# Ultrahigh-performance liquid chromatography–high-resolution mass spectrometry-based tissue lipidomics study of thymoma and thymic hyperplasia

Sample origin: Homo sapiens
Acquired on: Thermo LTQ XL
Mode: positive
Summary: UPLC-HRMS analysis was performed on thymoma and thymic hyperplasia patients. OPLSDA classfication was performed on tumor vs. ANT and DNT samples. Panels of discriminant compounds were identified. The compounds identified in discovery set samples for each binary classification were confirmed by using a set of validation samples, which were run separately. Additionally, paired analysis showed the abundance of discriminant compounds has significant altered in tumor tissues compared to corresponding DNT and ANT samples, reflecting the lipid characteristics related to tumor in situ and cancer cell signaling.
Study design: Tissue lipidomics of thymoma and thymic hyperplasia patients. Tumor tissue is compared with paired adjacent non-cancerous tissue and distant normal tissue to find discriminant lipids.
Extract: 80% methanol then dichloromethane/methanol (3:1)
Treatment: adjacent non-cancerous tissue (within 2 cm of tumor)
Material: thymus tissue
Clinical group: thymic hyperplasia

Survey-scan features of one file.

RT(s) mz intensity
995 799.799 2.1e4
995 105.759 1.9e4
995 927.736 1.7e4
995 943.710 9.0e3
995 930.902 7.5e3
996 910.782 1.5e4
997 922.831 7.5e3
998 1142.364 1.9e4
998 196.810 1.3e4
998 808.720 8.4e3
999 851.707 3.7e4
999 825.692 1.3e4
999 867.683 1.1e4
999 265.195 7.4e3
1000 848.737 1.0e4
1001 211.691 1.2e4
1001 821.715 9.1e3
1002 872.827 6.2e4
1002 872.661 4.0e4
1002 872.648 3.9e4
1002 823.743 3.0e4
1002 919.710 2.7e4
1002 873.644 2.5e4
1002 873.908 2.1e4
1002 198.686 2.1e4
1002 899.675 1.3e4
1002 900.911 1.1e4
1003 224.699 3.0e4
1003 872.523 2.6e4
1003 955.847 2.2e4
1003 873.012 2.2e4
1003 855.742 1.9e4
1003 429.292 1.9e4
1003 794.744 1.9e4
1003 873.622 1.8e4
1003 224.949 1.8e4
1003 916.792 1.6e4
1003 618.179 1.5e4
1003 873.932 1.4e4
1003 221.411 1.2e4
1003 315.400 1.1e4
1003 832.860 9.1e3
1003 601.481 7.4e3
1003 103.092 6.6e4
1003 899.826 6.3e4
1003 878.725 5.1e4
1003 218.195 4.5e4
1003 283.741 3.6e4
1003 198.692 2.7e4
1003 273.493 2.6e4
1003 218.446 2.3e4
1003 856.737 2.2e4
1003 873.040 2.0e4
1003 881.756 1.9e4
1003 882.763 1.8e4
1003 965.896 1.6e4
1003 225.201 1.5e4
1003 218.320 1.4e4
1003 872.494 1.3e4
1003 873.138 1.2e4
1003 872.479 1.2e4
1003 196.725 1.1e4
1003 241.476 1.1e4
1003 196.885 1.0e4
1003 873.118 1.0e4
1003 190.796 9.4e3
1003 256.175 7.4e3
1004 196.806 4.7e4
1004 787.799 4.0e4
1004 893.695 3.9e4
1004 873.894 2.3e4
1004 100.313 2.2e4
1004 794.757 2.1e4
1004 873.600 2.1e4
1004 920.715 1.4e4
1004 911.783 1.2e4
1004 487.038 9.4e3
1005 903.735 4.5e4
1005 899.739 3.8e4
1005 198.695 2.6e4
1005 900.709 1.4e4
1005 926.761 1.2e4
1005 939.809 1.1e4
1005 926.857 1.1e4
1005 936.797 8.3e3
1006 877.721 9.4e4
1006 839.831 6.4e4
1006 102.533 5.5e4
1006 102.644 1.8e4
1006 900.880 1.5e4
1006 901.732 8.0e3
1007 858.873 7.9e4
1007 900.761 2.0e4
1007 914.933 1.2e4
1007 886.902 1.2e4
1007 884.887 1.1e4
1007 302.305 9.8e3
1008 976.828 4.8e4
1010 436.340 3.5e4
1011 105.648 2.7e4
1011 130.158 1.4e4
1011 105.759 8.9e3
1012 978.845 9.0e4
1012 102.757 8.9e4
1012 102.869 5.4e4
1012 912.799 4.8e4
1012 105.871 2.9e4
1012 929.753 1.8e4
1012 105.983 1.5e4
1012 865.723 8.4e3
1012 899.760 8.1e3
1013 324.216 4.5e4
1013 940.828 1.8e4
1013 913.876 1.4e4
1013 898.827 1.3e4
1013 924.842 1.1e4
1013 924.751 8.6e3
1014 145.169 4.3e4
1014 111.091 1.1e4
1014 826.775 8.4e3
1017 900.891 3.8e4
1017 900.905 2.0e4
1017 388.392 1.2e4
1017 869.701 7.8e3
1018 103.316 4.9e4
1018 848.738 4.9e4
1018 848.812 4.4e4
1018 875.916 3.3e4
1018 874.617 3.0e4
1018 875.668 2.6e4
1018 875.601 2.3e4
1018 848.840 2.0e4
1018 848.702 1.8e4
1018 902.896 1.8e4
1018 848.894 1.3e4
1018 850.747 1.2e4
1019 875.637 3.3e4
1019 225.203 3.0e4
1019 218.949 2.8e4
1019 874.998 2.6e4
1019 875.895 2.6e4
1019 875.112 2.3e4
1019 901.720 2.1e4
1019 874.537 2.1e4
1019 874.507 2.0e4
1019 875.950 1.9e4
1019 875.069 1.7e4
1019 100.537 1.6e4
1019 875.139 1.6e4
1019 218.824 1.5e4
1019 928.797 1.4e4
1019 577.485 1.4e4
1019 901.665 1.3e4
1019 487.037 1.3e4
1019 196.723 1.1e4
1019 315.398 1.1e4
1019 198.685 1.1e4
1020 218.699 5.8e4
1020 902.783 5.0e4
1020 273.493 3.7e4
1020 198.692 3.3e4
1020 853.723 3.1e4
1020 874.517 2.9e4
1020 906.755 2.8e4
1020 794.755 2.6e4
1020 852.777 2.4e4
1020 429.290 2.1e4
1020 915.806 2.0e4
1020 874.553 2.0e4
1020 601.483 1.9e4
1020 875.960 1.8e4
1020 965.899 1.7e4
1020 221.915 1.3e4
1020 874.422 1.3e4
1020 241.477 1.2e4
1020 196.883 1.1e4
1020 874.399 1.0e4
1020 222.038 8.3e3
1021 901.837 7.8e4
1021 196.802 5.6e4
1021 283.741 5.2e4
1021 875.846 4.8e4
1021 902.771 4.0e4
1021 198.690 3.5e4
1021 618.177 2.1e4
1021 874.386 1.7e4
1021 212.195 1.7e4
1021 874.584 1.6e4
1021 957.864 1.6e4
1021 225.453 1.6e4
1021 874.526 1.4e4
1021 839.746 1.4e4
1021 874.411 1.3e4
1021 190.797 1.2e4
1021 198.682 1.1e4
1021 918.807 1.0e4
1021 1142.262 9.6e3
1021 944.821 9.0e3
1022 900.844 8.2e4
1022 900.746 7.0e4
